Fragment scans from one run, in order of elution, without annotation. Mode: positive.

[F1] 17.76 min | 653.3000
[
  523.3400; 1
  541.2729; 18
  551.4288; 1
  579.3124; 11
  581.3214; 4
  597.3187; 100
  598.3245; 3
  607.4711; 2
  635.3875; 22
  636.4879; 1
  644.6145; 2
]

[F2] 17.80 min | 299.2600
[
  135.0891; 10
  149.1665; 6
  199.1495; 9
  221.1835; 4
  225.2485; 7
  229.1869; 5
  239.2468; 10
  243.2429; 5
  246.2982; 7
  253.2963; 14
  257.2496; 8
  263.2807; 15
  264.3187; 27
  267.2818; 5
  270.2478; 6
  271.2936; 29
  281.2569; 100
  282.2850; 69
]

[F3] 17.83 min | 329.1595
[
  95.0857; 2
  98.9840; 20
  135.0801; 4
  149.0589; 3
  174.9921; 3
  179.0704; 5
  187.1111; 100
  199.1118; 4
  206.1239; 2
  207.1006; 2
  213.1268; 2
  227.1418; 6
  227.1795; 3
  259.1321; 1
  268.2626; 41
  269.1889; 26
  273.1407; 2
  311.2350; 3
]

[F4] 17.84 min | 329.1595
[
  187.0802; 81
  197.1725; 4
  207.1971; 8
  213.0220; 25
  217.0187; 15
  227.2426; 11
  245.2288; 5
  251.0630; 7
  253.0099; 24
  259.1951; 11
  268.2910; 54
  269.2561; 93
  273.1004; 100
  283.2618; 8
  297.1923; 6
  301.2496; 7
  311.2002; 47
  312.2100; 6
]

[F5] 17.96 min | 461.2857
[
  140.1566; 7
  227.2728; 6
  339.2730; 12
  343.2915; 5
  348.3278; 62
  349.3042; 17
  387.2899; 12
  401.4438; 15
  403.4753; 13
  405.2200; 25
  415.4276; 8
  419.3507; 6
  425.4008; 12
  429.3527; 8
  442.5002; 8
  443.4091; 100
  444.3728; 23
  446.4232; 6
]

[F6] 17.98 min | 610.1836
[
  149.0444; 16
  167.0550; 5
  184.0727; 1
  221.0836; 24
  225.0419; 3
  239.0941; 17
  266.9981; 4
  281.0504; 13
  285.0089; 25
  299.0610; 19
  344.9759; 4
  355.0688; 100
  359.0295; 1
  373.0792; 2
  400.9835; 10
  415.0355; 10
  418.9942; 7
  489.0537; 2
]

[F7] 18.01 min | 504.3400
[
  103.0388; 100
  104.0421; 27
  105.0429; 12
  108.0442; 12
  121.0645; 14
  122.0683; 5
  147.0647; 5
  165.0904; 13
  166.0941; 10
  209.1165; 8
  210.1205; 6
  233.1890; 6
  234.1922; 4
  277.2151; 6
  278.2191; 6
  279.2217; 10
  374.1887; 8
  375.1901; 12
]

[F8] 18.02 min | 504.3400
[
  165.1070; 3
  209.1335; 8
  210.1221; 6
  211.1146; 3
  235.1328; 6
  236.1235; 4
  237.1374; 3
  277.3333; 2
  278.2538; 4
  279.2235; 4
  322.2452; 3
  323.3840; 3
  363.3394; 5
  373.2722; 35
  374.2651; 100
  375.2429; 76
  486.3923; 34
  487.4146; 58
]

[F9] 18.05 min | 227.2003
[
  123.1047; 2
  135.1362; 4
  149.1705; 2
  151.1225; 5
  157.1552; 3
  163.1496; 3
  165.1084; 7
  167.0879; 5
  168.1739; 7
  169.0683; 23
  171.0725; 7
  181.1754; 12
  185.1535; 5
  191.1851; 36
  195.1463; 7
  199.1491; 5
  209.1821; 100
  211.1289; 2
]

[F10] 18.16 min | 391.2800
[
  113.0797; 15
  148.9710; 60
  167.0099; 9
  195.1533; 8
  241.2236; 8
  261.2159; 15
  279.1044; 76
  289.1941; 6
  307.2315; 11
  321.4001; 7
  331.3631; 5
  333.3619; 12
  335.1497; 17
  341.7476; 24
  345.3363; 10
  355.3575; 9
  373.2993; 100
  374.3410; 8
]

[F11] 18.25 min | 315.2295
[
  133.0556; 12
  189.1810; 13
  201.1912; 10
  203.2064; 13
  209.1931; 19
  231.2036; 13
  233.2320; 70
  241.0838; 13
  245.2035; 13
  255.3014; 11
  257.1805; 17
  259.2641; 15
  263.8350; 10
  283.2933; 13
  286.3382; 11
  287.2884; 16
  297.2565; 100
  298.2805; 38
]

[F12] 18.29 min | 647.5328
[
  140.0803; 2
  396.3645; 5
  460.4714; 5
  461.4551; 3
  508.4696; 65
  517.4396; 2
  526.5334; 12
  534.6221; 6
  535.4764; 100
  536.4589; 2
  547.4752; 5
  573.6218; 3
  587.4791; 3
  600.6195; 35
  611.5337; 3
  629.5461; 21
  630.5564; 16
  638.6268; 4
]

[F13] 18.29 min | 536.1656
[
  133.0856; 3
  147.0651; 3
  149.0444; 50
  167.0550; 15
  177.1110; 1
  221.0835; 12
  223.0627; 10
  225.0420; 4
  239.0935; 6
  281.0504; 58
  299.0609; 100
  326.9640; 5
  341.0169; 8
  344.9751; 21
  355.0687; 3
  359.0274; 16
  415.0354; 46
  503.1041; 2
]

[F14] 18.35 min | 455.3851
[
  267.2604; 7
  315.3693; 5
  325.2822; 7
  339.2549; 6
  353.3288; 8
  367.3203; 9
  371.2774; 6
  381.3901; 7
  395.3515; 29
  397.3911; 18
  399.3946; 7
  411.3694; 14
  412.4051; 5
  419.3719; 9
  423.4107; 9
  437.3965; 100
  438.4149; 51
  446.8126; 42
]

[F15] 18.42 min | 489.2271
[
  105.0193; 25
  118.9883; 19
  207.0756; 11
  209.0930; 14
  229.0472; 32
  233.1620; 19
  247.0695; 19
  263.1308; 9
  265.0999; 21
  293.0893; 72
  319.1697; 9
  369.1841; 70
  377.3942; 12
  383.1703; 100
  407.3800; 11
  429.3871; 8
  471.3812; 43
  472.4220; 18
]

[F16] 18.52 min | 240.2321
[
  100.0903; 66
  123.1007; 7
  136.0932; 3
  141.1063; 24
  153.1529; 2
  154.1962; 4
  162.1893; 6
  164.1536; 13
  169.2059; 6
  170.1274; 2
  176.1258; 2
  177.1985; 3
  181.1797; 100
  182.1353; 4
  184.1583; 3
  196.0203; 3
  222.2306; 36
  223.2422; 22
]

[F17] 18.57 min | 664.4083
[
  156.9689; 29
  229.0875; 3
  271.0598; 22
  343.2867; 3
  459.3010; 3
  501.1833; 2
  524.3904; 3
  551.5046; 6
  552.4609; 6
  573.5228; 3
  607.5694; 5
  608.4577; 23
  613.9465; 3
  615.3865; 100
  616.4337; 2
  629.5107; 3
  646.5543; 8
  647.5229; 17
]

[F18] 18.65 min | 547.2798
[
  103.0388; 100
  121.0645; 38
  122.0678; 11
  133.0856; 66
  134.0891; 15
  147.0802; 11
  165.0902; 35
  166.0943; 13
  177.1115; 11
  209.1162; 15
  247.2050; 16
  248.2079; 15
  277.2155; 18
  291.2307; 17
  292.2344; 31
  349.2573; 24
  435.3171; 10
  461.3822; 62
]

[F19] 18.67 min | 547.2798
[
  209.1946; 2
  235.1378; 2
  349.3125; 3
  403.3618; 2
  404.3631; 2
  417.2780; 10
  418.3149; 4
  435.4575; 6
  459.4390; 2
  461.4955; 11
  485.4757; 2
  487.5172; 1
  489.3669; 3
  528.5089; 6
  529.5084; 100
  530.4841; 83
  531.0853; 5
  538.4264; 2
]

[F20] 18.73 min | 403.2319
[
  151.0973; 1
  269.2194; 1
  273.1045; 5
  302.2578; 2
  329.1531; 100
  330.0787; 2
  343.3341; 2
  345.3838; 2
  347.1717; 12
  357.3457; 1
  360.4342; 2
  361.2641; 12
  367.4036; 3
  371.2492; 1
  375.4143; 2
  384.4680; 3
  385.3712; 30
  386.2951; 8
]

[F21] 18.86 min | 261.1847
[
  107.1445; 8
  135.1485; 8
  149.1019; 32
  151.1206; 5
  169.1523; 5
  175.1450; 4
  177.1129; 23
  187.1946; 8
  189.2203; 5
  191.1749; 34
  201.1389; 9
  203.1082; 23
  205.1116; 47
  215.1607; 8
  219.2540; 10
  233.1920; 7
  243.1315; 100
  244.0768; 5
]

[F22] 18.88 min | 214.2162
[
  142.1786; 4
  144.0764; 3
  154.0611; 4
  156.1480; 2
  158.0349; 100
  158.9668; 2
  161.1987; 4
  169.0813; 4
  170.1866; 6
  172.0241; 7
  178.2155; 4
  179.1567; 13
  184.1828; 3
  186.0298; 7
  196.1691; 43
  197.1590; 31
  197.7826; 3
  199.1651; 3
]

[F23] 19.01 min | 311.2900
[
  95.0935; 19
  97.1325; 7
  109.1294; 44
  123.1323; 26
  135.0688; 7
  137.1312; 25
  149.1238; 11
  151.1624; 100
  165.1664; 44
  179.2136; 21
  191.2025; 28
  205.2461; 14
  219.2295; 8
  233.2941; 29
  249.2954; 11
  265.2622; 8
  275.3248; 98
  293.3115; 83
]

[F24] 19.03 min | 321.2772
[
  109.1243; 5
  123.0848; 6
  149.0617; 7
  151.0916; 8
  163.2121; 4
  177.1613; 6
  191.1536; 5
  195.1473; 7
  209.1261; 100
  219.1466; 4
  245.2706; 4
  263.3283; 11
  265.1530; 8
  275.3157; 7
  279.2328; 4
  285.2500; 12
  293.2294; 4
  303.2675; 81
]

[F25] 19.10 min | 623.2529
[
  147.1163; 2
  175.1113; 18
  181.0256; 3
  184.0728; 3
  255.0773; 20
  260.9910; 3
  313.1190; 13
  337.0226; 5
  369.1817; 14
  393.0853; 39
  435.0952; 6
  449.1476; 17
  469.1163; 2
  511.1259; 6
  525.1785; 20
  567.1886; 100
  581.2405; 10
  623.2506; 35
]

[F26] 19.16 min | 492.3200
[
  379.3735; 3
  380.3479; 11
  384.2817; 9
  392.8419; 78
  419.3876; 1
  429.3145; 2
  432.4127; 2
  434.4227; 2
  436.4514; 2
  446.5173; 1
  456.3569; 2
  457.4842; 3
  473.4944; 3
  474.4925; 28
  475.3971; 100
  476.2576; 2
  483.8852; 19
  484.5645; 5
]

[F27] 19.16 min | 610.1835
[
  103.0388; 5
  133.0855; 2
  149.0444; 19
  167.0549; 5
  221.0835; 27
  225.0421; 4
  239.0940; 17
  266.9978; 4
  281.0504; 15
  285.0088; 33
  299.0609; 24
  344.9752; 5
  355.0687; 100
  400.9836; 12
  415.0353; 10
  418.9940; 8
  463.3013; 2
  489.0541; 2
]

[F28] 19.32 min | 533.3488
[
  392.3607; 7
  403.3928; 5
  421.4186; 7
  445.3517; 9
  457.4359; 9
  471.5397; 11
  473.5460; 24
  474.7567; 6
  475.5685; 19
  477.3984; 13
  489.5865; 8
  497.4103; 21
  498.2485; 5
  501.4009; 13
  505.0796; 6
  515.4428; 100
  516.5217; 32
  525.0065; 8
]

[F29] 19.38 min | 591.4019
[
  405.4752; 4
  478.4193; 2
  479.5002; 4
  484.4607; 3
  491.4631; 2
  503.4683; 3
  515.5172; 4
  529.5488; 4
  531.4474; 12
  532.4457; 3
  533.4048; 100
  535.3286; 4
  545.5026; 4
  555.5020; 5
  559.4332; 3
  572.5527; 3
  573.5561; 33
  574.4871; 54
]

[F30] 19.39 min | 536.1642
[
  133.0857; 2
  147.0649; 3
  149.0444; 49
  167.0550; 15
  184.0727; 5
  221.0835; 10
  223.0628; 11
  225.0423; 4
  239.0939; 7
  281.0504; 61
  299.0610; 100
  326.9646; 4
  341.0170; 8
  344.9753; 20
  355.0685; 2
  359.0276; 16
  415.0355; 45
  503.1052; 3
]

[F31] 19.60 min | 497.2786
[
  104.1068; 1
  184.0728; 26
  185.0764; 6
  227.1997; 3
  228.2034; 2
  441.2153; 17
  479.3327; 1
  497.2775; 100
]

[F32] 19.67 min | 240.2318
[
  86.1214; 10
  90.1167; 2
  97.1288; 2
  100.0961; 70
  109.0591; 2
  123.0900; 3
  134.0520; 4
  141.1192; 15
  153.1549; 3
  155.1856; 7
  156.1460; 3
  166.2123; 6
  168.2159; 3
  181.2118; 100
  184.1887; 2
  204.2564; 5
  205.2428; 5
  222.2501; 37
]

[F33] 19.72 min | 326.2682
[
  95.0854; 2
  97.1011; 2
  109.1011; 2
  123.1166; 2
  284.2941; 39
  298.3097; 100
]

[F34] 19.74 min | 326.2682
[
  97.0789; 1
  165.1888; 1
  183.0960; 100
  183.9282; 4
  270.2572; 2
  284.3154; 17
  290.3617; 2
  291.3593; 5
  294.3023; 2
  298.3535; 55
  308.2929; 26
  309.3009; 25
]

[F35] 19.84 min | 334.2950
[
  109.1130; 4
  111.1365; 4
  113.0376; 27
  130.9937; 100
  149.1320; 5
  193.0938; 5
  211.2701; 5
  212.2432; 7
  213.2081; 3
  233.2774; 3
  278.2946; 6
  288.3463; 3
  296.3622; 7
  299.2823; 7
  302.2648; 5
  306.3199; 3
  316.3835; 35
  317.3405; 24
]

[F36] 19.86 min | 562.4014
[
  418.2233; 16
  419.3451; 10
  433.0618; 9
  450.4880; 7
  495.8696; 6
  499.5001; 6
  502.4697; 5
  504.4216; 19
  516.4872; 7
  517.3271; 6
  526.4863; 7
  527.3854; 12
  530.5739; 6
  543.6693; 18
  544.4771; 100
  545.4532; 87
  553.4176; 24
  554.0650; 13
]

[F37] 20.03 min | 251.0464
[
  117.0883; 4
  123.1404; 13
  127.1177; 4
  133.1626; 3
  149.1454; 7
  163.1864; 3
  175.0717; 7
  177.2034; 5
  181.1622; 7
  191.2367; 7
  193.2001; 5
  195.1693; 4
  205.2638; 9
  209.2210; 11
  215.1977; 8
  232.2500; 5
  233.1931; 100
  234.1357; 3
]

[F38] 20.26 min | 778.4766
[
  157.0361; 74
  229.1391; 17
  271.0808; 91
  343.3455; 6
  385.3643; 11
  403.4193; 7
  457.3784; 7
  499.4435; 8
  511.5209; 12
  593.7786; 11
  615.4681; 6
  687.6045; 7
  718.5990; 6
  728.7971; 17
  729.5348; 100
  760.0732; 7
  760.9380; 22
  761.7792; 27
]

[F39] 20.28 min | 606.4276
[
  184.0033; 16
  266.3072; 12
  267.2693; 15
  321.3479; 11
  492.5393; 22
  493.4925; 69
  494.4494; 41
  546.4814; 12
  548.5255; 18
  551.2648; 49
  570.6791; 16
  571.5003; 19
  574.7062; 17
  587.8494; 14
  588.5231; 100
  589.4958; 63
  594.9281; 15
  598.3157; 14
]

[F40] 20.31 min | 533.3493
[
  392.2852; 6
  393.2604; 7
  417.3705; 7
  421.4485; 8
  431.3909; 7
  459.1765; 8
  471.5147; 12
  473.5025; 23
  474.8494; 8
  475.5318; 21
  476.6668; 6
  477.4167; 43
  487.4478; 10
  497.5887; 17
  514.5562; 17
  515.5062; 100
  516.4906; 42
  524.8639; 30
]

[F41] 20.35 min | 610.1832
[
  149.0444; 17
  167.0550; 5
  184.0728; 3
  221.0835; 26
  225.0418; 3
  239.0941; 16
  266.9984; 4
  281.0504; 13
  285.0089; 28
  299.0609; 22
  344.9751; 5
  355.0687; 100
  400.9835; 10
  415.0354; 10
  418.9942; 7
  463.3015; 2
  471.3648; 3
  472.3675; 4
]

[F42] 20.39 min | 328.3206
[
  250.0607; 1
  251.0986; 3
  252.1524; 3
  253.1622; 2
  254.2142; 1
  267.2950; 1
  268.2998; 3
  272.3177; 4
  282.2651; 3
  285.2397; 1
  294.3547; 2
  300.2898; 4
  310.3686; 100
  311.2905; 19
]

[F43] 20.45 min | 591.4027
[
  478.5180; 4
  479.4982; 5
  489.3433; 3
  491.4536; 3
  517.6120; 3
  529.6707; 4
  531.5917; 7
  533.4156; 100
  535.3624; 2
  545.5485; 4
  547.5050; 3
  548.7358; 3
  555.5587; 5
  559.4359; 3
  572.7485; 5
  573.5669; 38
  574.5169; 41
  575.4372; 3
]

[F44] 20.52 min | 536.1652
[
  104.1069; 1
  147.0651; 4
  149.0444; 63
  167.0549; 18
  221.0835; 12
  223.0627; 9
  225.0419; 9
  239.0940; 7
  281.0503; 64
  283.0289; 2
  299.0609; 100
  326.9647; 8
  341.0169; 7
  344.9752; 35
  355.0689; 3
  359.0274; 14
  403.3237; 2
  415.0354; 21
]

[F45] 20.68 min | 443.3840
[
  219.2359; 4
  255.1918; 4
  287.2650; 4
  299.1518; 6
  300.1881; 14
  369.3549; 8
  381.4304; 9
  383.3514; 11
  385.3624; 13
  387.2232; 14
  398.4420; 5
  399.4009; 6
  407.4454; 11
  408.4227; 10
  411.4344; 6
  425.3572; 100
  426.3987; 28
  435.0470; 8
]

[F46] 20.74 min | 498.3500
[
  104.1068; 54
  105.1100; 19
  106.1104; 3
  112.8956; 1
  184.0727; 100
  185.0762; 41
  186.0770; 35
  199.1323; 2
  255.2350; 2
  260.1052; 1
  298.3053; 2
  315.2771; 1
  329.2069; 1
  442.2187; 4
  459.2330; 1
  480.3346; 13
]

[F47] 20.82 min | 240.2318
[
  116.1208; 5
  124.0529; 5
  134.1199; 3
  137.1264; 5
  138.0938; 4
  141.1434; 38
  142.1443; 7
  154.1339; 13
  156.1953; 6
  168.1994; 4
  170.1858; 5
  194.1940; 3
  195.1595; 4
  198.2442; 16
  222.2361; 87
  223.2383; 62
  238.0326; 4
  240.2283; 100
]

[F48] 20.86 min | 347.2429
[
  123.1043; 2
  165.1800; 2
  179.1987; 3
  191.2357; 3
  193.1328; 3
  207.1478; 3
  221.2448; 3
  225.1576; 3
  235.1297; 22
  289.3614; 4
  291.1449; 100
  301.2838; 2
  305.3325; 2
  311.3028; 3
  319.3358; 4
  328.7222; 3
  329.3806; 53
  330.3875; 5
]

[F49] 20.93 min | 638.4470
[
  255.2000; 13
  369.2652; 3
  419.3154; 1
  443.4083; 2
  518.4349; 7
  532.0995; 2
  580.5893; 2
  582.3736; 1
  583.3833; 14
  620.6679; 9
  621.5121; 100
  623.0499; 1
  629.8503; 3
]

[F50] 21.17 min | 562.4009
[
  391.9578; 11
  450.4562; 8
  454.7031; 17
  473.5485; 11
  499.4336; 9
  502.4898; 18
  503.4481; 15
  504.5608; 9
  506.1809; 12
  516.5540; 8
  526.6634; 9
  527.4754; 18
  530.5211; 11
  543.5684; 23
  544.6230; 100
  545.5436; 33
  550.6057; 12
  556.3078; 8
]

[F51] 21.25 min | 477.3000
[
  363.3038; 2
  364.2434; 6
  365.2506; 8
  370.7773; 5
  415.3330; 5
  416.3571; 2
  417.3903; 1
  419.4235; 7
  420.3604; 38
  421.3400; 100
  433.3205; 3
  434.4237; 2
  458.4112; 3
  459.4556; 10
  460.4467; 2
]

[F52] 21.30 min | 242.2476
[
  124.1054; 4
  156.1451; 16
  167.1987; 4
  170.2097; 4
  171.2211; 3
  172.1136; 10
  188.2263; 10
  196.2496; 30
  199.1441; 6
  206.2447; 61
  210.2684; 7
  214.1748; 16
  224.1789; 100
  225.1273; 53
  226.0360; 3
]

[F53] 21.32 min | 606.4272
[
  184.0799; 14
  265.3005; 24
  309.3714; 15
  492.5946; 8
  494.5781; 17
  531.7479; 8
  544.6315; 9
  546.5840; 13
  548.4731; 17
  551.4155; 17
  570.5712; 8
  571.5278; 11
  574.5325; 11
  588.4499; 100
  589.5587; 32
  594.7444; 11
  595.4966; 16
  598.2783; 17
]

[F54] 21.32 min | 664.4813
[
  103.0382; 10
  115.0750; 9
  133.0855; 31
  177.9249; 8
  184.0727; 88
  254.1310; 7
  273.2903; 7
  277.2141; 15
  281.2479; 18
  309.2779; 14
  382.8900; 7
  440.2036; 17
  495.2652; 48
  496.2676; 100
  551.3261; 16
  552.3300; 100
  560.3988; 7
  608.3911; 30
]

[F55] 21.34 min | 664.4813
[
  309.2892; 4
  544.5035; 3
  551.5731; 5
  552.5065; 14
  604.5439; 4
  605.7820; 14
  606.4924; 52
  607.7195; 16
  608.5121; 100
  609.4581; 10
  618.4591; 4
  629.6320; 7
  632.6569; 4
  633.9917; 4
  646.5577; 28
  647.5452; 40
  653.4949; 6
  655.4017; 5
]

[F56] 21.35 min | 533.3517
[
  123.1168; 6
  203.9318; 6
  255.2308; 100
  307.2342; 7
  313.2022; 5
  320.3836; 5
  363.1459; 6
  365.1153; 9
  390.4598; 6
  397.3701; 6
  398.3055; 6
  421.1760; 36
  447.0589; 5
  458.8232; 6
  474.8680; 19
  477.2361; 10
  491.4921; 5
]

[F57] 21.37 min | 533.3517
[
  405.4173; 5
  406.3302; 5
  421.2038; 8
  429.3221; 6
  445.4564; 6
  457.4417; 5
  471.4226; 8
  473.4879; 21
  474.6875; 5
  475.4829; 13
  477.2460; 50
  496.9539; 6
  497.5748; 9
  514.5101; 10
  515.5674; 100
  516.5005; 22
  521.6682; 6
  524.7265; 16
]

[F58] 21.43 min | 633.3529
[
  216.0685; 16
  298.1705; 2
  383.2685; 6
  419.2272; 41
  445.3719; 2
  501.4857; 3
  520.7244; 1
  521.5380; 1
  555.2241; 2
  567.4240; 5
  570.4975; 3
  573.4203; 2
  597.4673; 100
  598.4312; 2
  601.2703; 1
  614.7704; 1
  615.5360; 8
  616.4762; 3
]

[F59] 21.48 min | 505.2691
[
  135.9957; 100
  218.0869; 31
  281.1829; 4
  336.1753; 4
  364.3521; 5
  411.2566; 22
  417.2690; 4
  431.3903; 3
  445.3154; 12
  446.4820; 5
  447.4119; 6
  449.3344; 3
  458.3155; 24
  459.5006; 4
  460.5041; 4
  469.5076; 6
  487.4515; 43
  488.4583; 6
]

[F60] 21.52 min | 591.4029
[
  296.2962; 8
  309.3262; 11
  440.4517; 15
  457.3328; 5
  461.4375; 6
  478.5015; 8
  479.5399; 17
  497.3070; 6
  503.7021; 8
  517.4460; 6
  529.5641; 9
  531.5345; 24
  533.3591; 100
  555.5857; 13
  573.4240; 76
  574.5674; 68
  580.0885; 20
  582.4467; 10
]

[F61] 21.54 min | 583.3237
[
  313.2620; 1
  341.3848; 26
  421.4176; 1
  498.3900; 1
  521.4859; 2
  523.4210; 3
  524.4567; 1
  525.5435; 3
  527.3425; 5
  537.5645; 1
  547.2637; 2
  548.5907; 1
  551.4832; 2
  553.4296; 1
  565.3972; 100
  566.4898; 6
  571.6357; 1
]

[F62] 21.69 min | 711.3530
[
  95.0854; 2
  123.1161; 2
  133.0855; 2
  140.1432; 4
  183.0587; 2
  184.0726; 5
  202.1066; 2
  255.2308; 4
  259.1696; 2
  283.2627; 2
  319.2953; 2
  343.1237; 2
  367.1697; 2
  369.1815; 19
  443.2400; 7
  597.2346; 27
  653.2982; 100
  678.4078; 28
]

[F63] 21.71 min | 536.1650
[
  147.0650; 3
  149.0444; 54
  167.0550; 16
  221.0836; 11
  223.0629; 10
  225.0422; 3
  239.0935; 7
  281.0504; 62
  297.0817; 1
  299.0610; 100
  326.9645; 5
  341.0170; 9
  344.9752; 21
  355.0684; 2
  359.0276; 17
  415.0354; 44
  503.1061; 3
  517.4218; 1
]

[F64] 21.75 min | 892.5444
[
  229.1682; 9
  271.0545; 34
  285.2061; 4
  309.2602; 3
  353.1454; 3
  385.1330; 7
  441.3300; 3
  457.4157; 4
  529.3537; 3
  544.4604; 8
  679.5084; 21
  687.5485; 3
  831.7831; 4
  842.6719; 3
  843.5325; 14
  857.7714; 4
  874.6909; 12
  875.8340; 100
]

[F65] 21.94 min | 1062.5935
[
  269.2740; 10
  494.4800; 9
  544.4404; 13
  728.6136; 10
  745.8531; 9
  764.3373; 8
  878.8110; 10
  933.9633; 10
  945.0012; 15
  982.7316; 9
  988.6405; 15
  1003.0354; 8
  1016.7495; 11
  1026.8280; 22
  1027.7468; 18
  1044.2167; 9
  1045.1110; 55
  1045.8243; 100
]

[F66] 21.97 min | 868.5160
[
  202.1851; 5
  216.1218; 26
  298.2151; 19
  324.2556; 9
  371.2679; 100
  416.3379; 5
  453.3762; 40
  499.3921; 39
  538.4762; 4
  571.4365; 18
  581.4623; 36
  614.5168; 2
  654.5247; 68
  693.6077; 4
  699.5469; 10
  736.5829; 18
  821.6604; 34
  850.9034; 3
]

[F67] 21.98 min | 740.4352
[
  102.1276; 2
  123.1166; 25
  125.0958; 1
  162.0758; 2
  170.1171; 1
  202.1067; 18
  228.1221; 1
  255.2309; 2
  269.2467; 2
  284.1850; 1
  324.2162; 19
  331.1855; 7
  371.2167; 100
  397.2322; 6
  453.2941; 2
  571.3209; 2
  693.4307; 2
  740.4307; 11
]

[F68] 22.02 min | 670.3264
[
  255.2867; 15
  555.5319; 18
  557.4476; 6
  558.6171; 7
  583.4926; 5
  597.4401; 7
  609.4763; 5
  610.5002; 9
  611.4984; 12
  612.5159; 12
  614.2951; 5
  634.4919; 4
  635.5665; 9
  636.7526; 4
  638.6219; 5
  651.4797; 7
  652.5222; 35
  653.4969; 100
]

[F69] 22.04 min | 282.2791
[
  109.1456; 4
  111.1375; 4
  135.0670; 4
  138.1514; 4
  142.1406; 5
  152.1014; 7
  180.1502; 6
  193.1750; 4
  207.2632; 4
  211.2548; 12
  212.1972; 6
  222.2138; 5
  226.1938; 4
  246.3048; 12
  247.2976; 22
  252.2985; 48
  264.2667; 100
  265.2674; 48
]

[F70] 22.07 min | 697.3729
[
  103.0388; 19
  123.1171; 3
  133.0856; 3
  171.0807; 3
  184.0737; 3
  255.2312; 38
  256.2346; 31
  269.2485; 6
  270.2510; 6
  313.1187; 3
  369.1820; 40
  387.1963; 4
  433.1503; 10
  583.2562; 16
  611.3245; 60
  612.3326; 3
  621.3167; 4
  639.3189; 100
]

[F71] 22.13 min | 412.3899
[
  269.0954; 15
  299.3056; 12
  348.3205; 100
  349.3303; 49
  352.3523; 18
  353.2668; 6
  354.2194; 7
  356.2482; 9
  365.3346; 14
  366.3731; 11
  367.3472; 6
  369.1677; 7
  370.2318; 22
  376.4132; 9
  393.3211; 11
  394.3477; 89
  395.2882; 89
  403.3971; 7
]

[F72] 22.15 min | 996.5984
[
  216.0699; 10
  298.1845; 21
  367.4032; 3
  416.3227; 1
  485.4618; 1
  499.3682; 17
  581.4677; 97
  582.3750; 2
  610.4918; 1
  650.5884; 2
  699.5662; 11
  742.6228; 3
  782.6150; 100
  783.7174; 1
  808.6815; 3
  821.7388; 2
  864.7018; 43
  978.7478; 2
]

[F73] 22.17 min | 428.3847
[
  209.0071; 12
  266.2542; 5
  269.1841; 10
  270.2528; 14
  285.2300; 8
  298.3078; 6
  315.2900; 7
  316.2718; 12
  318.9308; 100
  341.0009; 19
  365.3189; 9
  368.2435; 6
  383.3980; 9
  384.3408; 4
  393.3916; 8
  400.3879; 5
  410.3759; 45
  411.3124; 36
]

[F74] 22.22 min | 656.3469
[
  255.2952; 10
  269.2950; 7
  371.3106; 3
  389.4509; 3
  457.4310; 12
  489.5809; 3
  544.5209; 3
  581.6013; 8
  596.5449; 4
  598.6464; 5
  600.3965; 13
  607.2527; 4
  611.5821; 5
  620.9514; 4
  621.6913; 6
  638.4141; 23
  639.5544; 100
  640.5262; 3
]

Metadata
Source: Homo sapiens
Mass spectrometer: LTQ Orbitrap Velos
Sample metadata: time: 48 h; material: primary lung fibroblasts; treatment: icMERS-CoV infection; method: lipidomics LC-MS/MS, HSST3 column, positive mode
Study: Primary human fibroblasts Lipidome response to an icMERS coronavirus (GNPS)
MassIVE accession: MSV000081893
